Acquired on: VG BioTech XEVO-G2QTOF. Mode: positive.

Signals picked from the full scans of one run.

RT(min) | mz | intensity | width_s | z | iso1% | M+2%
2.17 | 413.069 | 3.2e2 | 2 | - | - | -
2.17 | 197.047 | 2.4e2 | 2 | - | - | -
2.17 | 135.043 | 2.2e2 | 2 | - | - | -
2.17 | 798.121 | 2.0e2 | 5 | 1 | 64 | -
2.17 | 111.018 | 2.0e2 | 3 | - | - | -
2.17 | 390.139 | 1.6e2 | 4 | - | - | -
2.17 | 153.139 | 1.3e2 | 5 | - | - | -
2.17 | 111.045 | 1.2e2 | 9 | - | - | -
2.17 | 130.052 | 1.2e2 | 4 | - | - | -
2.17 | 409.052 | 3.5e2 | 4 | - | - | -
2.17 | 139.039 | 2.8e2 | 4 | - | - | -
2.17 | 186.957 | 2.6e2 | 4 | - | - | -
2.17 | 443.161 | 2.1e2 | 4 | - | - | -
2.17 | 137.021 | 1.4e2 | 2 | - | - | -
2.18 | 129.018 | 2.7e2 | 6 | - | - | -
2.18 | 337.094 | 2.1e2 | 5 | - | - | -
2.18 | 371.095 | 2.8e2 | 6 | - | - | -
2.18 | 147.068 | 1.9e2 | 6 | - | - | -
2.21 | 258.137 | 3.3e2 | 6 | - | - | -
2.21 | 111.021 | 2.0e2 | 3 | - | - | -
2.22 | 356.016 | 1.7e2 | 3 | - | - | -
2.22 | 371.110 | 1.2e2 | 5 | - | - | -
2.22 | 427.206 | 3.8e2 | 3 | - | - | -
2.22 | 258.131 | 3.3e2 | 6 | 1 | 27 | -
2.22 | 276.056 | 2.9e2 | 5 | - | - | -
2.22 | 130.049 | 1.6e2 | 4 | - | - | -
2.23 | 341.086 | 1.3e2 | 4 | - | - | -
2.23 | 194.072 | 1.2e2 | 4 | - | - | -
2.23 | 110.022 | 1.2e2 | 7 | - | - | -
2.24 | 157.048 | 2.6e2 | 3 | - | - | -
2.24 | 171.991 | 2.4e2 | 6 | - | - | -
2.24 | 147.063 | 2.1e2 | 5 | - | - | -
2.25 | 373.113 | 3.6e2 | 2 | - | - | -
2.25 | 605.230 | 1.8e2 | 3 | - | - | -
2.25 | 130.052 | 1.1e2 | 4 | - | - | -
2.26 | 192.066 | 4.3e2 | 4 | - | - | -
2.26 | 157.013 | 1.6e2 | 7 | - | - | -
2.26 | 492.182 | 1.4e2 | 3 | - | - | -
2.26 | 289.092 | 1.2e2 | 3 | - | - | -
2.26 | 398.171 | 1.1e2 | 4 | - | - | -
2.27 | 138.091 | 4.0e2 | 4 | - | - | -
2.27 | 121.062 | 3.4e2 | 4 | - | - | -
2.27 | 190.088 | 2.9e2 | 4 | - | - | -
2.27 | 107.046 | 1.5e2 | 3 | - | - | -
2.28 | 224.091 | 1.8e2 | 4 | - | - | -
2.28 | 362.144 | 1.6e2 | 2 | - | - | -
2.28 | 147.931 | 1.2e2 | 8 | - | - | -
2.29 | 107.050 | 1.7e2 | 3 | - | - | -
2.29 | 136.073 | 1.3e2 | 3 | - | - | -
2.30 | 169.979 | 2.1e2 | 6 | - | - | -
2.30 | 190.143 | 1.7e2 | 2 | - | - | -
2.30 | 181.071 | 1.7e2 | 3 | - | - | -
2.30 | 137.059 | 1.3e2 | 2 | - | - | -
2.31 | 237.088 | 3.2e2 | 3 | - | - | -
2.31 | 485.221 | 2.9e2 | 4 | - | - | -
2.31 | 202.954 | 2.5e2 | 5 | - | - | -
2.31 | 141.955 | 2.3e2 | 3 | - | - | -
2.31 | 158.084 | 1.7e2 | 3 | - | - | -
2.31 | 127.040 | 1.2e2 | 2 | - | - | -
2.31 | 361.143 | 2.8e2 | 3 | - | - | -
2.31 | 156.100 | 1.8e2 | 5 | - | - | -
2.31 | 209.091 | 1.7e2 | 1 | - | - | -
2.32 | 141.960 | 2.6e2 | 7 | - | - | -
2.32 | 111.020 | 2.4e2 | 5 | - | - | -
2.32 | 476.125 | 1.4e2 | 4 | - | - | -
2.32 | 168.067 | 2.6e2 | 4 | - | - | -
2.33 | 140.071 | 1.3e2 | 3 | - | - | -
2.35 | 358.094 | 2.1e2 | 5 | - | - | -
2.35 | 154.990 | 1.7e2 | 4 | - | - | -
2.35 | 171.992 | 1.6e2 | 4 | - | - | -
2.35 | 112.018 | 1.2e2 | 5 | - | - | -
2.36 | 227.100 | 4.1e2 | 1 | - | - | -
2.36 | 128.950 | 3.5e2 | 12 | - | - | -
2.36 | 355.149 | 1.6e2 | 1 | - | - | -
2.36 | 237.091 | 1.4e2 | 2 | - | - | -
2.36 | 199.989 | 1.4e2 | 3 | - | - | -
2.36 | 251.136 | 3.6e2 | 1 | - | - | -
2.36 | 113.964 | 1.8e2 | 6 | - | - | -
2.36 | 158.002 | 1.8e2 | 4 | - | - | -
2.36 | 169.981 | 1.7e2 | 3 | - | - | -
2.37 | 202.951 | 3.3e2 | 5 | - | - | -
2.37 | 605.234 | 2.1e2 | 2 | - | - | -
2.37 | 233.078 | 1.0e2 | 4 | - | - | -
2.37 | 279.125 | 1.0e2 | 1 | - | - | -
2.37 | 186.955 | 3.7e2 | 8 | - | - | -
2.37 | 382.181 | 2.5e2 | 4 | - | - | -
2.38 | 382.188 | 3.0e2 | 2 | - | - | -
2.38 | 196.097 | 2.6e2 | 2 | - | - | -
2.38 | 359.086 | 2.2e2 | 3 | - | - | -
2.38 | 139.036 | 1.7e2 | 2 | - | - | -
2.38 | 154.993 | 1.4e2 | 1 | - | - | -
2.38 | 390.145 | 1.1e2 | 2 | - | - | -
2.38 | 385.116 | 4.3e2 | 3 | - | - | -
2.38 | 200.090 | 1.9e2 | 2 | - | - | -
2.38 | 182.080 | 1.7e2 | 2 | - | - | -
2.38 | 158.119 | 1.2e2 | 2 | - | - | -
2.39 | 182.983 | 2.9e2 | 4 | - | - | -
2.39 | 411.074 | 2.1e2 | 1 | - | - | -
2.39 | 331.075 | 3.2e2 | 3 | - | - | -
2.39 | 385.107 | 3.1e2 | 3 | - | - | -
2.39 | 279.134 | 1.9e2 | 2 | - | - | -
2.39 | 372.101 | 1.6e2 | 2 | - | - | -
2.39 | 467.054 | 1.6e2 | 3 | - | - | -
2.39 | 147.065 | 1.2e2 | 5 | - | - | -
2.39 | 175.059 | 3.1e2 | 4 | - | - | -
2.39 | 169.048 | 2.4e2 | 2 | - | - | -
2.39 | 171.995 | 1.9e2 | 3 | - | - | -
2.39 | 371.079 | 1.6e2 | 2 | - | - | -
2.39 | 199.059 | 1.3e2 | 4 | - | - | -
2.39 | 217.098 | 1.1e2 | 1 | - | - | -
2.40 | 202.108 | 4.1e2 | 4 | - | - | -
2.40 | 153.055 | 3.2e2 | 6 | - | - | -
2.40 | 171.065 | 2.4e2 | 2 | - | - | -
2.40 | 131.071 | 2.0e2 | 2 | - | - | -
2.40 | 426.022 | 1.6e2 | 5 | - | - | -
2.40 | 184.098 | 2.7e2 | 3 | - | - | -
2.40 | 113.061 | 1.1e2 | 3 | - | - | -
2.41 | 221.097 | 3.6e2 | 3 | 2 | 31 | -
2.41 | 331.083 | 2.7e2 | 4 | - | - | -
2.41 | 129.055 | 2.3e2 | 3 | - | - | -
2.42 | 258.073 | 2.3e2 | 2 | - | - | -
2.42 | 111.022 | 1.9e2 | 3 | - | - | -
2.42 | 299.139 | 1.9e2 | 2 | - | - | -
2.42 | 159.963 | 1.8e2 | 2 | - | - | -
2.42 | 120.081 | 1.8e2 | 3 | - | - | -
2.43 | 147.045 | 3.7e2 | 4 | - | - | -
2.43 | 374.114 | 1.6e2 | 5 | - | - | -
2.44 | 157.136 | 1.1e2 | 4 | - | - | -
2.45 | 130.046 | 1.2e2 | 5 | - | - | -
2.45 | 371.104 | 3.7e2 | 2 | 1 | 35 | -
2.45 | 157.048 | 3.5e2 | 8 | - | - | -
2.45 | 605.243 | 2.6e2 | 5 | - | - | -
2.45 | 517.163 | 1.7e2 | 6 | - | - | -
2.46 | 153.058 | 2.3e2 | 3 | - | - | -
2.46 | 155.035 | 2.3e2 | 5 | - | - | -
2.46 | 111.045 | 1.6e2 | 6 | - | - | -
2.46 | 547.147 | 1.2e2 | 2 | - | - | -
2.46 | 468.061 | 1.1e2 | 4 | - | - | -
2.46 | 411.067 | 4.0e2 | 5 | - | - | -
2.46 | 373.120 | 3.9e2 | 4 | - | - | -
2.46 | 467.043 | 2.5e2 | 4 | - | - | -
2.46 | 181.049 | 2.1e2 | 9 | - | - | -
2.46 | 128.948 | 2.0e2 | 3 | - | - | -
2.46 | 202.956 | 1.4e2 | 8 | - | - | -
2.46 | 372.099 | 1.1e2 | 2 | - | - | -
2.47 | 727.207 | 4.3e2 | 3 | - | - | -
2.47 | 112.075 | 1.7e2 | 2 | - | - | -
2.47 | 128.951 | 3.9e2 | 12 | - | - | -
2.47 | 129.054 | 2.3e2 | 6 | - | - | -
2.47 | 202.946 | 1.8e2 | 7 | - | - | -
2.47 | 372.223 | 1.7e2 | 2 | - | - | -
2.47 | 409.059 | 1.6e2 | 4 | - | - | -
2.47 | 151.038 | 1.3e2 | 2 | - | - | -
2.48 | 709.205 | 3.5e2 | 6 | - | - | -
2.48 | 681.203 | 1.9e2 | 1 | - | - | -
2.48 | 337.090 | 1.6e2 | 4 | - | - | -
2.48 | 365.120 | 1.6e2 | 5 | - | - | -
2.48 | 139.006 | 1.1e2 | 3 | - | - | -
2.49 | 219.052 | 1.8e2 | 4 | - | - | -
2.51 | 179.034 | 1.6e2 | 6 | - | - | -
2.52 | 484.207 | 1.5e2 | 3 | - | - | -
2.52 | 165.053 | 1.4e2 | 4 | - | - | -
2.52 | 129.019 | 1.8e2 | 3 | - | - | -
2.52 | 110.024 | 1.4e2 | 1 | - | - | -
2.53 | 169.976 | 3.1e2 | 8 | - | - | -
2.53 | 186.961 | 1.9e2 | 2 | - | - | -
2.53 | 484.191 | 1.4e2 | 3 | - | - | -
2.53 | 154.988 | 2.5e2 | 2 | - | - | -
2.53 | 147.040 | 1.8e2 | 4 | - | - | -
2.53 | 235.059 | 1.7e2 | 2 | - | - | -
2.53 | 410.218 | 1.6e2 | 1 | - | - | -
2.53 | 171.992 | 2.5e2 | 10 | - | - | -
2.53 | 193.069 | 1.2e2 | 1 | - | - | -
2.53 | 159.966 | 1.2e2 | 7 | - | - | -
2.53 | 954.333 | 1.2e2 | 5 | - | - | -
2.54 | 182.984 | 3.4e2 | 10 | - | - | -
2.54 | 202.951 | 2.8e2 | 5 | - | - | -
2.55 | 141.958 | 3.1e2 | 1 | - | - | -
2.55 | 413.084 | 3.5e2 | 2 | 1 | 31 | -
2.56 | 194.058 | 1.2e2 | 1 | - | - | -
2.56 | 319.125 | 1.2e2 | 1 | - | - | -
2.56 | 137.058 | 3.2e2 | 3 | - | - | -
2.56 | 199.988 | 2.3e2 | 3 | - | - | -
2.56 | 354.001 | 1.2e2 | 3 | - | - | -
2.56 | 343.219 | 1.1e2 | 1 | - | - | -
2.56 | 135.102 | 2.6e2 | 3 | - | - | -
2.56 | 281.103 | 2.3e2 | 3 | - | - | -
2.56 | 212.070 | 1.7e2 | 2 | - | - | -
2.56 | 158.001 | 1.4e2 | 8 | - | - | -
2.57 | 339.046 | 2.2e2 | 2 | - | - | -
2.57 | 308.090 | 1.4e2 | 3 | - | - | -
2.57 | 179.031 | 2.0e2 | 4 | - | - | -
2.57 | 519.153 | 1.2e2 | 2 | - | - | -
2.58 | 168.064 | 3.3e2 | 3 | - | - | -
2.58 | 186.953 | 3.0e2 | 2 | - | - | -
2.58 | 122.098 | 2.0e2 | 1 | - | - | -
2.58 | 308.095 | 1.5e2 | 2 | - | - | -
2.58 | 707.187 | 1.3e2 | 4 | - | - | -
2.58 | 319.137 | 1.2e2 | 3 | - | - | -
2.58 | 135.099 | 2.6e2 | 3 | - | - | -
2.58 | 207.045 | 1.4e2 | 2 | - | - | -
2.58 | 153.126 | 1.2e2 | 1 | - | - | -
2.58 | 177.059 | 1.1e2 | 2 | - | - | -
2.59 | 153.059 | 2.3e2 | 1 | - | - | -
2.59 | 158.084 | 1.3e2 | 2 | - | - | -
2.59 | 166.082 | 1.5e2 | 3 | - | - | -
2.59 | 336.107 | 1.1e2 | 3 | - | - | -
2.60 | 179.034 | 2.4e2 | 2 | - | - | -
2.60 | 169.978 | 2.0e2 | 15 | - | - | -
2.60 | 158.120 | 1.4e2 | 1 | - | - | -
2.60 | 266.161 | 1.8e2 | 2 | - | - | -
2.60 | 113.055 | 1.2e2 | 2 | - | - | -
2.61 | 147.930 | 1.1e2 | 15 | - | - | -
2.61 | 984.363 | 3.0e2 | 2 | - | - | -
2.61 | 146.117 | 2.9e2 | 2 | - | - | -
2.61 | 484.210 | 2.8e2 | 1 | 1 | 37 | -
2.61 | 500.152 | 1.6e2 | 1 | - | - | -
2.61 | 303.133 | 1.6e2 | 1 | - | - | -
2.61 | 1014.359 | 1.3e2 | 1 | - | - | -
2.61 | 315.138 | 1.2e2 | 2 | - | - | -
2.61 | 129.020 | 1.1e2 | 2 | - | - | -
2.61 | 141.961 | 2.2e2 | 3 | - | - | -
2.61 | 646.256 | 2.0e2 | 2 | - | - | -
2.61 | 710.190 | 1.4e2 | 2 | - | - | -
2.62 | 273.055 | 2.3e2 | 1 | - | - | -
2.62 | 484.198 | 2.0e2 | 1 | - | - | -
2.62 | 139.036 | 1.5e2 | 7 | - | - | -
2.62 | 277.105 | 1.2e2 | 1 | - | - | -
2.62 | 501.145 | 3.5e2 | 1 | - | - | -
2.62 | 175.057 | 1.6e2 | 2 | - | - | -
2.62 | 112.017 | 1.3e2 | 4 | - | - | -
2.62 | 169.975 | 2.0e2 | 4 | - | - | -
2.62 | 129.055 | 1.9e2 | 3 | - | - | -
2.62 | 181.052 | 1.7e2 | 2 | - | - | -
2.62 | 113.963 | 1.5e2 | 21 | - | - | -
2.62 | 317.100 | 1.4e2 | 1 | - | - | -
2.62 | 719.154 | 1.3e2 | 2 | - | - | -
2.62 | 691.189 | 1.1e2 | 1 | - | - | -
2.63 | 141.958 | 3.3e2 | 2 | - | - | -
2.63 | 157.048 | 2.2e2 | 5 | - | - | -
2.63 | 186.957 | 1.6e2 | 13 | - | - | -
2.63 | 345.129 | 1.5e2 | 2 | - | - | -
2.63 | 322.142 | 1.1e2 | 1 | - | - | -
2.63 | 171.148 | 1.2e2 | 7 | - | - | -
2.63 | 502.145 | 1.7e2 | 2 | - | - | -
2.63 | 371.103 | 1.5e2 | 2 | - | - | -
2.63 | 115.075 | 1.4e2 | 6 | - | - | -
2.63 | 130.049 | 1.2e2 | 12 | - | - | -
2.64 | 229.155 | 1.8e2 | 5 | - | - | -
2.64 | 148.060 | 1.0e2 | 6 | - | - | -
2.64 | 297.079 | 1.0e2 | 6 | - | - | -
2.65 | 1089.752 | 3.8e2 | 6 | - | - | -
2.65 | 1415.361 | 3.4e2 | 5 | - | - | -
2.65 | 1416.397 | 1.8e2 | 6 | - | - | -
2.65 | 712.218 | 1.4e2 | 12 | - | - | -
2.65 | 746.143 | 1.3e2 | 8 | - | - | -
2.69 | 110.020 | 3.1e2 | 11 | - | - | -
2.69 | 763.097 | 2.1e2 | 7 | - | - | -
2.69 | 659.156 | 1.4e2 | 6 | - | - | -
2.71 | 727.236 | 2.7e2 | 10 | - | - | -
2.73 | 763.111 | 4.1e2 | 10 | - | - | -
2.73 | 169.050 | 3.7e2 | 5 | - | - | -
2.73 | 447.157 | 1.2e2 | 6 | - | - | -
2.73 | 801.141 | 1.2e2 | 7 | - | - | -
2.74 | 728.159 | 1.9e2 | 10 | - | - | -
2.75 | 723.179 | 2.8e2 | 13 | - | - | -
2.75 | 157.048 | 2.7e2 | 9 | - | - | -
2.75 | 659.167 | 2.4e2 | 18 | - | - | -
2.75 | 913.203 | 1.2e2 | 13 | - | - | -
2.75 | 401.569 | 1.1e2 | 9 | - | - | -
2.77 | 762.128 | 3.0e2 | 14 | - | - | -
2.77 | 394.592 | 2.9e2 | 6 | - | - | -
2.77 | 403.072 | 2.7e2 | 9 | 2 | 52 | -
2.77 | 175.060 | 2.6e2 | 10 | - | - | -
2.77 | 803.156 | 2.5e2 | 9 | - | - | -
2.77 | 1116.216 | 1.9e2 | 7 | - | - | -
2.77 | 402.077 | 1.4e2 | 13 | - | - | -
2.81 | 146.058 | 4.0e2 | 4 | - | - | -
2.81 | 661.170 | 2.5e2 | 7 | - | - | -
2.81 | 164.040 | 2.2e2 | 17 | - | - | -
2.81 | 181.049 | 2.1e2 | 15 | - | - | -
2.83 | 1416.387 | 3.0e2 | 2 | - | - | -
2.83 | 531.106 | 1.3e2 | 9 | - | - | -
2.84 | 748.150 | 3.1e2 | 15 | - | - | -
2.84 | 518.147 | 3.1e2 | 7 | - | - | -
2.84 | 130.065 | 2.0e2 | 5 | - | - | -
2.84 | 345.140 | 1.8e2 | 7 | - | - | -
2.84 | 449.117 | 1.5e2 | 12 | - | - | -
2.84 | 488.137 | 1.4e2 | 11 | - | - | -
2.86 | 469.113 | 3.6e2 | 5 | - | - | -
2.86 | 1091.268 | 3.1e2 | 8 | - | - | -
2.86 | 1444.867 | 3.0e2 | 8 | - | - | -
2.86 | 1088.238 | 2.1e2 | 5 | - | - | -
2.86 | 1443.345 | 2.0e2 | 4 | - | - | -
2.86 | 500.131 | 2.0e2 | 4 | - | - | -
2.86 | 1443.847 | 1.7e2 | 4 | - | - | -
2.86 | 1064.282 | 1.5e2 | 8 | - | - | -
2.86 | 325.074 | 1.4e2 | 11 | - | - | -
2.86 | 1082.783 | 1.4e2 | 5 | - | - | -
2.86 | 601.099 | 1.1e2 | 7 | - | - | -
2.88 | 734.647 | 3.5e2 | 5 | - | - | -
2.88 | 341.067 | 3.2e2 | 9 | - | - | -
2.88 | 724.186 | 2.5e2 | 5 | - | - | -
2.88 | 734.144 | 2.0e2 | 11 | - | - | -
2.88 | 339.052 | 1.6e2 | 9 | - | - | -
2.88 | 801.121 | 1.6e2 | 4 | - | - | -
2.88 | 721.169 | 1.6e2 | 12 | - | - | -
2.88 | 381.558 | 1.5e2 | 14 | - | - | -
2.88 | 403.076 | 1.3e2 | 7 | - | - | -
2.90 | 745.143 | 2.3e2 | 8 | - | - | -
2.90 | 803.124 | 1.8e2 | 6 | - | - | -
2.90 | 513.100 | 1.7e2 | 10 | - | - | -
2.90 | 531.122 | 1.5e2 | 9 | - | - | -
2.90 | 488.112 | 1.2e2 | 10 | - | - | -
2.90 | 533.136 | 1.2e2 | 10 | - | - | -
2.90 | 243.065 | 1.2e2 | 8 | - | - | -
2.90 | 739.170 | 1.0e2 | 15 | - | - | -
2.94 | 327.100 | 2.4e2 | 10 | - | - | -
2.96 | 111.019 | 2.9e2 | 7 | - | - | -
2.96 | 309.096 | 2.7e2 | 5 | - | - | -
2.96 | 127.076 | 2.4e2 | 5 | - | - | -
2.96 | 209.045 | 2.1e2 | 4 | - | - | -
2.97 | 596.182 | 4.1e2 | 4 | - | - | -
2.97 | 356.101 | 3.6e2 | 7 | - | - | -
2.97 | 135.043 | 2.3e2 | 7 | - | - | -
2.97 | 291.086 | 2.1e2 | 4 | - | - | -
2.97 | 349.127 | 1.8e2 | 6 | - | - | -
2.97 | 689.163 | 1.6e2 | 9 | - | - | -
2.97 | 370.086 | 1.5e2 | 4 | - | - | -
2.97 | 179.042 | 1.4e2 | 8 | - | - | -
2.97 | 141.963 | 1.3e2 | 12 | - | - | -
2.97 | 169.085 | 1.3e2 | 7 | - | - | -
2.98 | 577.160 | 4.0e2 | 4 | - | - | -
2.98 | 157.051 | 1.7e2 | 12 | - | - | -
2.98 | 400.158 | 1.2e2 | 3 | - | - | -
2.99 | 180.102 | 3.9e2 | 3 | - | - | -
2.99 | 341.140 | 2.7e2 | 3 | - | - | -
2.99 | 393.066 | 2.3e2 | 4 | - | - | -
2.99 | 225.152 | 2.3e2 | 8 | - | - | -
2.99 | 313.074 | 2.0e2 | 7 | - | - | -
2.99 | 726.239 | 1.6e2 | 5 | - | - | -
2.99 | 158.002 | 1.2e2 | 11 | - | - | -
3.00 | 518.142 | 2.3e2 | 3 | - | - | -
3.00 | 128.952 | 1.6e2 | 4 | - | - | -
3.01 | 182.991 | 1.1e2 | 5 | - | - | -
3.01 | 487.121 | 1.0e2 | 5 | - | - | -
3.02 | 614.186 | 2.6e2 | 4 | - | - | -
3.02 | 237.074 | 2.2e2 | 3 | - | - | -
3.02 | 202.948 | 1.4e2 | 3 | - | - | -
3.03 | 693.207 | 3.0e2 | 15 | - | - | -
3.08 | 500.133 | 2.8e2 | 5 | - | - | -
3.08 | 601.087 | 2.5e2 | 10 | - | - | -
3.09 | 913.204 | 3.6e2 | 5 | - | - | -
3.09 | 708.168 | 2.5e2 | 9 | - | - | -
3.09 | 735.141 | 1.7e2 | 8 | - | - | -
3.09 | 1063.304 | 1.7e2 | 9 | 1 | 61 | -
3.09 | 762.097 | 1.7e2 | 8 | - | - | -
3.09 | 110.023 | 1.6e2 | 4 | - | - | -
3.09 | 338.090 | 1.5e2 | 8 | - | - | -
3.11 | 561.108 | 4.1e2 | 6 | - | - | -
3.11 | 179.034 | 3.9e2 | 11 | - | - | -
3.11 | 763.132 | 2.1e2 | 9 | - | - | -
3.11 | 726.231 | 1.5e2 | 5 | - | - | -
3.11 | 1063.267 | 1.4e2 | 11 | - | - | -
3.13 | 710.216 | 3.9e2 | 9 | - | - | -
3.13 | 736.679 | 2.6e2 | 9 | - | - | -
3.13 | 461.233 | 2.0e2 | 8 | - | - | -
3.13 | 913.224 | 1.9e2 | 7 | - | - | -
3.13 | 139.036 | 1.2e2 | 23 | - | - | -
3.13 | 402.168 | 1.2e2 | 8 | - | - | -
3.15 | 213.165 | 3.8e2 | 5 | - | - | -
3.15 | 517.123 | 2.9e2 | 10 | - | - | -
3.15 | 354.082 | 2.0e2 | 9 | - | - | -
3.15 | 1116.171 | 1.7e2 | 5 | - | - | -
3.15 | 579.269 | 1.4e2 | 8 | - | - | -
3.16 | 301.070 | 3.2e2 | 6 | - | - | -
3.16 | 694.210 | 1.6e2 | 9 | - | - | -
3.16 | 166.050 | 1.5e2 | 10 | - | - | -
3.17 | 343.081 | 3.5e2 | 7 | - | - | -
3.17 | 186.952 | 2.4e2 | 5 | - | - | -
3.17 | 454.023 | 2.0e2 | 4 | - | - | -
3.17 | 377.074 | 1.1e2 | 9 | - | - | -
3.20 | 518.141 | 1.6e2 | 5 | - | - | -
3.20 | 675.185 | 1.5e2 | 7 | - | - | -
3.20 | 871.235 | 1.3e2 | 9 | - | - | -
3.21 | 443.223 | 2.5e2 | 6 | - | - | -
3.21 | 694.198 | 1.2e2 | 5 | - | - | -
3.22 | 242.138 | 2.2e2 | 3 | - | - | -
3.22 | 641.187 | 2.0e2 | 4 | - | - | -
3.22 | 139.038 | 1.0e2 | 6 | - | - | -
3.23 | 440.154 | 3.8e2 | 2 | - | - | -
3.23 | 594.240 | 2.1e2 | 4 | 1 | 53 | -
3.23 | 127.075 | 2.0e2 | 9 | - | - | -
3.23 | 395.060 | 1.2e2 | 5 | - | - | -
3.23 | 747.156 | 2.7e2 | 2 | - | - | -
3.23 | 726.232 | 1.2e2 | 3 | - | - | -
3.23 | 147.931 | 1.1e2 | 6 | - | - | -
3.24 | 387.203 | 2.8e2 | 6 | - | - | -
3.24 | 177.053 | 2.0e2 | 5 | - | - | -
3.24 | 675.209 | 2.0e2 | 1 | - | - | -
